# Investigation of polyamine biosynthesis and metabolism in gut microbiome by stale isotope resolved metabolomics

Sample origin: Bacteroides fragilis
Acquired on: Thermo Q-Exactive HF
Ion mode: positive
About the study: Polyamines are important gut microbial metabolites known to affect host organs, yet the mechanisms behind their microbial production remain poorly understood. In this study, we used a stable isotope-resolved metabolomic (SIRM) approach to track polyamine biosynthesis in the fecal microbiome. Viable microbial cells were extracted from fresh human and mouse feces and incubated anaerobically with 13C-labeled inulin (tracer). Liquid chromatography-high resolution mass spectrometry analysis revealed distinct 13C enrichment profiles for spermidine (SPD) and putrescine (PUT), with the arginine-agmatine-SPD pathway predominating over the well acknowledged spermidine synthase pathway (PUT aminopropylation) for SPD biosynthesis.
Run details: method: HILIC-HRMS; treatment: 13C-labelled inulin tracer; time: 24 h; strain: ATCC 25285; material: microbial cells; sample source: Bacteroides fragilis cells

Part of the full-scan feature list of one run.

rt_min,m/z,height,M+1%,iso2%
5.94,137.046,3.1e6,-,-
5.94,144.102,2.9e6,-,-
5.94,151.058,1.5e6,-,-
5.94,150.051,1.4e6,-,-
5.94,134.035,1.4e6,-,-
5.94,152.062,8.7e5,-,-
5.94,176.139,7.1e5,-,-
5.94,153.057,6.5e5,-,-
5.94,235.165,5.2e5,-,-
5.94,150.047,4.2e5,-,-
5.94,106.049,3.5e5,-,-
5.95,166.053,1.5e6,-,-
5.95,130.086,1.3e6,-,-
5.95,131.996,8.5e5,-,-
5.95,150.067,7.3e5,-,-
5.95,149.930,5.5e5,-,-
5.95,132.113,4.3e5,-,-
5.95,149.527,4.2e5,-,-
5.95,151.064,4.2e5,-,-
5.95,150.592,4.1e5,-,-
5.95,104.661,2.8e5,-,-
5.95,441.172,2.6e5,-,-
5.98,333.114,1.9e6,-,-
5.98,414.198,1.5e6,-,-
5.98,102.037,1.2e6,-,-
5.98,135.027,9.3e5,-,-
5.98,132.208,6.6e5,-,-
5.98,61.012,6.0e5,-,-
5.98,87.027,2.8e5,-,-
5.99,144.102,2.7e6,-,-
5.99,269.088,2.6e6,15,-
5.99,102.055,1.0e6,-,-
5.99,149.854,3.6e5,-,-
5.99,316.161,3.2e5,-,-
6.00,132.097,2.3e6,-,-
6.00,132.188,1.6e6,-,-
6.00,102.128,1.6e6,-,-
6.00,132.014,1.3e6,-,-
6.00,151.055,5.7e5,-,-
6.00,400.182,5.5e5,-,-
6.00,120.048,5.0e5,-,-
6.00,418.138,3.9e5,-,-
6.00,696.330,2.4e5,-,-
6.01,487.392,1.8e6,-,-
6.02,132.017,7.4e5,-,-
6.03,150.064,1.1e6,-,-
6.03,375.260,3.2e5,-,-
6.04,287.171,2.7e5,-,-
6.05,245.132,7.7e5,-,-
6.06,116.071,3.2e6,-,-
6.06,203.102,2.5e6,12,-
6.06,148.043,2.3e6,-,-
6.06,155.093,5.5e5,-,-
6.06,488.395,5.3e5,-,-
6.06,146.027,4.6e5,-,-
6.06,118.032,4.5e5,-,-
6.06,153.041,2.6e5,-,-
6.07,345.249,7.7e5,-,-
6.07,275.125,4.8e5,-,-
6.07,260.197,3.3e5,-,-
6.08,121.032,2.8e5,-,-
6.08,118.081,2.5e5,-,-
6.08,223.093,3.7e5,-,-
6.08,132.017,3.2e5,-,-
6.08,149.955,2.7e5,-,-
6.09,326.182,3.9e5,-,-
6.09,302.154,3.0e5,-,-
6.09,226.095,2.5e5,-,-
6.11,260.188,6.1e5,-,-
6.11,261.191,5.9e5,-,-
6.11,336.228,4.3e5,-,-
6.12,227.114,4.4e5,-,-
6.13,130.086,1.9e6,-,-
6.13,228.232,1.8e6,20,-
6.13,190.086,3.7e5,-,-
6.14,101.079,4.8e5,-,-
6.15,118.089,4.8e5,-,-
6.15,113.054,3.3e5,-,-
6.15,348.669,2.9e5,56,-
6.16,212.104,1.3e6,-,-
6.16,107.071,3.3e5,-,-
6.16,127.073,2.5e5,-,-
6.17,174.095,8.1e5,-,-
6.17,192.087,4.7e5,-,-
6.17,150.053,4.0e5,-,-
6.18,102.128,2.9e6,-,-
6.18,72.081,1.8e6,-,-
6.18,260.124,1.3e6,-,-
6.18,154.072,8.8e5,-,-
6.18,132.097,4.4e5,-,-
6.18,118.081,2.4e5,-,-
6.24,202.180,2.0e6,-,-
6.24,114.066,1.6e6,-,-
6.24,120.081,1.5e6,-,-
6.24,187.108,1.2e6,-,-
6.24,144.102,1.2e6,-,-
6.24,136.062,9.6e5,-,-
6.24,195.088,6.1e5,-,-
6.24,130.050,4.5e5,-,-
6.24,215.139,3.2e5,-,-
